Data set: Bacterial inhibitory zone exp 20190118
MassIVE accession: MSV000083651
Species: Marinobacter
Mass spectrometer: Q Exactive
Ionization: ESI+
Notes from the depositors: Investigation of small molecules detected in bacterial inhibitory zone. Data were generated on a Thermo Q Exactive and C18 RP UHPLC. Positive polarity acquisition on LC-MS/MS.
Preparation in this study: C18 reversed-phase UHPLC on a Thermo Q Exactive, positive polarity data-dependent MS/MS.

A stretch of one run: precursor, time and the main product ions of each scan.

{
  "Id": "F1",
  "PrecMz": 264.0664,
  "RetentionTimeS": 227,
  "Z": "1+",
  "masses": [84.0824, 159.0417, 204.0725, 246.0558],
  "heights": [6, 84, 6, 100]
}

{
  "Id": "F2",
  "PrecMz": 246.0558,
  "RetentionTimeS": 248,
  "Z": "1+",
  "masses": [51.9295, 102.0813, 124.0865, 139.0228, 202.0771, 217.1016, 218.1046, 246.0572],
  "heights": [10, 13, 23, 15, 25, 64, 34, 100]
}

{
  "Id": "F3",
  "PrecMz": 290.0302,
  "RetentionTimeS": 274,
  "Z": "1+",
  "masses": [59.9783, 90.9766, 105.0332, 272.0202, 290.0295],
  "heights": [4, 12, 8, 100, 19]
}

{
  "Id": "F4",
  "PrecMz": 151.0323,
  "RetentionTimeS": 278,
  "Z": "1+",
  "masses": [58.9930, 67.0545, 81.0704, 95.0857, 100.0249, 109.1015, 128.0200, 151.0322],
  "heights": [5, 8, 9, 15, 9, 13, 16, 100]
}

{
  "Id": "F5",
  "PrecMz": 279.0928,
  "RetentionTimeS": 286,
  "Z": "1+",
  "masses": [53.9062, 79.8757, 80.9479, 91.8662, 108.9507, 149.0231, 219.0579, 238.1202, 239.1236, 279.0935],
  "heights": [2, 2, 3, 3, 2, 4, 12, 100, 6, 33]
}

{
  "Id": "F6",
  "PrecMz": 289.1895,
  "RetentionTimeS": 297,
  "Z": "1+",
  "masses": [55.0047, 72.9262, 90.9766, 167.9945, 220.9348, 229.1673, 251.2353, 289.1891],
  "heights": [5, 5, 100, 7, 24, 7, 5, 61]
}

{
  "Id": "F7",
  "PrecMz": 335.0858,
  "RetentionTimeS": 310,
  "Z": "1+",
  "masses": [72.0447, 91.8677, 128.0138, 208.0789, 223.0091, 262.2269, 294.3034, 306.3618, 335.0870],
  "heights": [100, 8, 6, 52, 6, 7, 8, 8, 33]
}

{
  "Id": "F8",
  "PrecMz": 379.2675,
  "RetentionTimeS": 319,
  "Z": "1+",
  "masses": [57.0703, 58.0738, 209.1293, 210.1321, 211.1334, 277.1798, 293.2056, 294.2106, 295.1910, 296.1942, 302.1859, 303.1887, 304.1916, 305.1929, 360.2554, 379.2682],
  "heights": [32, 15, 5, 10, 7, 5, 6, 10, 13, 7, 3, 14, 29, 7, 6, 100]
}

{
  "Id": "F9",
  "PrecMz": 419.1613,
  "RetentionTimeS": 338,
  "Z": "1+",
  "masses": [101.8790, 136.0533, 169.0265, 214.0928, 274.9057, 312.8108, 339.7784, 401.1518, 419.1624],
  "heights": [7, 6, 11, 7, 8, 8, 7, 32, 100]
}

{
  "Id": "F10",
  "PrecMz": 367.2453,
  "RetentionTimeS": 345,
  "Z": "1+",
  "masses": [91.8663, 96.8722, 100.1114, 367.2455],
  "heights": [5, 4, 5, 100]
}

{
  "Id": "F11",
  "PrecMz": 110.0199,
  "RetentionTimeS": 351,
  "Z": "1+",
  "masses": [67.0546, 67.9352, 68.9430, 72.9374, 77.9989, 81.0699, 86.0066, 87.0041, 88.0041, 90.9477, 96.0092, 97.0096, 105.0032],
  "heights": [3, 1, 1, 3, 16, 3, 4, 100, 4, 3, 7, 2, 2]
}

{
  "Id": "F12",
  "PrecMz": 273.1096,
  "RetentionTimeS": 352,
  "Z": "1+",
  "masses": [78.9209, 79.0769, 107.0492, 167.9936, 190.2161, 215.2625, 273.1102],
  "heights": [4, 4, 17, 100, 5, 4, 27]
}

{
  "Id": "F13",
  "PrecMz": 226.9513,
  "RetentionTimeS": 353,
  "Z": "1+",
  "masses": [50.9796, 90.9766, 102.0913, 142.1297, 144.1384, 145.1415, 173.9896],
  "heights": [4, 100, 5, 4, 84, 7, 5]
}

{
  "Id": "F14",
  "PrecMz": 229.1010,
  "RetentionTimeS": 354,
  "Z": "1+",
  "masses": [82.0593, 206.9296, 224.9393, 229.1010],
  "heights": [4, 6, 5, 100]
}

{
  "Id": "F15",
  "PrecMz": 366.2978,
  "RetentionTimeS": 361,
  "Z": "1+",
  "masses": [82.0412, 100.1121, 103.0106, 292.2655, 366.2976],
  "heights": [3, 4, 4, 4, 100]
}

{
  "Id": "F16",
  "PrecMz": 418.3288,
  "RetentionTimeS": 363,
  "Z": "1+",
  "masses": [52.9502, 71.9156, 113.0955, 418.3287],
  "heights": [4, 4, 5, 100]
}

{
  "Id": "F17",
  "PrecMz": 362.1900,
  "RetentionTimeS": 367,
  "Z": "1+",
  "masses": [90.9766, 117.0699, 119.0494, 124.1255, 140.9049, 156.1868, 227.0625, 362.1902],
  "heights": [9, 8, 4, 4, 3, 3, 6, 100]
}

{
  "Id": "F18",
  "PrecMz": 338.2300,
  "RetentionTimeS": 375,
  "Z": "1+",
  "masses": [53.0485, 63.9362, 116.0705, 138.0526, 338.2301],
  "heights": [1, 1, 25, 5, 100]
}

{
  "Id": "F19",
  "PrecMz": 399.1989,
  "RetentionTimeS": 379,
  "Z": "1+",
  "masses": [64.9777, 68.9932, 94.9595, 123.0418, 193.8771, 194.9350, 262.9233, 268.7805, 281.3174, 296.2932, 390.2144, 399.1998],
  "heights": [10, 3, 3, 3, 4, 6, 10, 3, 4, 4, 5, 100]
}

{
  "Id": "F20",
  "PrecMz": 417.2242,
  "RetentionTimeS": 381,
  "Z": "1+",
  "masses": [137.1053, 137.9775, 139.1713, 253.1412, 255.0279, 330.3096, 371.0705, 417.2256],
  "heights": [6, 7, 6, 19, 6, 6, 6, 100]
}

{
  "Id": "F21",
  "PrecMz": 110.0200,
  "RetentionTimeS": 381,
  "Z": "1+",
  "masses": [55.0546, 67.0545, 68.9428, 69.0702, 72.9373, 74.9979, 77.9989, 79.0542, 81.0700, 86.0066, 87.0041, 88.0044, 90.9477, 96.0093, 97.0096, 100.0243, 105.0033],
  "heights": [1, 3, 2, 1, 4, 2, 16, 1, 3, 1, 100, 5, 3, 7, 3, 1, 2]
}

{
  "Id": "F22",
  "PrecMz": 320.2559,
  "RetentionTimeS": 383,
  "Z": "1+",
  "masses": [66.9014, 84.0377, 99.0347, 122.0605, 145.0647, 155.0605, 274.1617, 302.1551, 320.2574],
  "heights": [6, 5, 6, 10, 13, 10, 11, 41, 100]
}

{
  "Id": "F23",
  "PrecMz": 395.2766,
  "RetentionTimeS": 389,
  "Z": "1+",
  "masses": [100.1120, 111.9774, 122.9725, 147.0811, 395.2771],
  "heights": [8, 5, 5, 5, 100]
}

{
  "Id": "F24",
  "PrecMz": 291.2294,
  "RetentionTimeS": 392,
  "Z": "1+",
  "masses": [74.0446, 160.9598, 291.2294],
  "heights": [4, 5, 100]
}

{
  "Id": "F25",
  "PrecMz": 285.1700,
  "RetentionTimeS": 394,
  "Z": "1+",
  "masses": [122.0603, 137.0083, 153.0033, 154.0022, 155.0191, 171.0139, 172.0141, 173.0175, 184.7924, 219.0869, 221.1025, 237.0973, 237.1354, 238.0968, 244.1655],
  "heights": [1, 5, 24, 2, 19, 100, 5, 1, 1, 4, 6, 29, 1, 3, 1]
}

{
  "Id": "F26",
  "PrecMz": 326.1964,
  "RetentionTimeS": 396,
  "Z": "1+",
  "masses": [137.0086, 153.0033, 155.0189, 171.0138, 172.0141, 173.0189, 219.0867, 221.1024, 237.0972, 238.0978, 285.1704, 303.1806, 304.1826],
  "heights": [3, 22, 18, 100, 5, 1, 9, 12, 48, 3, 6, 46, 6]
}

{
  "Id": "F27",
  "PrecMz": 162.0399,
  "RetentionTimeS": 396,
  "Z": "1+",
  "masses": [59.0638, 105.0332, 111.9684, 147.1472, 153.0033, 155.0191, 156.9984],
  "heights": [15, 44, 44, 15, 69, 100, 30]
}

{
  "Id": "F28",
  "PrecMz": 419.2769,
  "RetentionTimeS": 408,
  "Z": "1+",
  "masses": [91.8648, 91.8702, 419.2770],
  "heights": [4, 3, 100]
}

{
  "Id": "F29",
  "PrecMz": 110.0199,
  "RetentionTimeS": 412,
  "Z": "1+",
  "masses": [55.0547, 67.0546, 69.0449, 69.0701, 72.9372, 74.9978, 77.9989, 79.0543, 81.0700, 86.0064, 87.0041, 88.0043, 90.9477, 96.0092, 97.0095],
  "heights": [1, 6, 1, 1, 4, 1, 15, 2, 4, 2, 100, 5, 3, 10, 2]
}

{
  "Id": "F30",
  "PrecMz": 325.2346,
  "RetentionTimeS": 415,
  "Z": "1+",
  "masses": [57.0703, 67.0545, 69.0704, 71.0858, 72.0446, 81.0701, 95.0854, 105.1113, 109.1011, 121.1010, 123.1165, 127.1119, 135.1165, 141.1268, 149.1724, 184.1689, 261.1674, 325.2358],
  "heights": [15, 6, 5, 7, 6, 10, 10, 4, 6, 11, 5, 7, 5, 7, 5, 8, 5, 100]
}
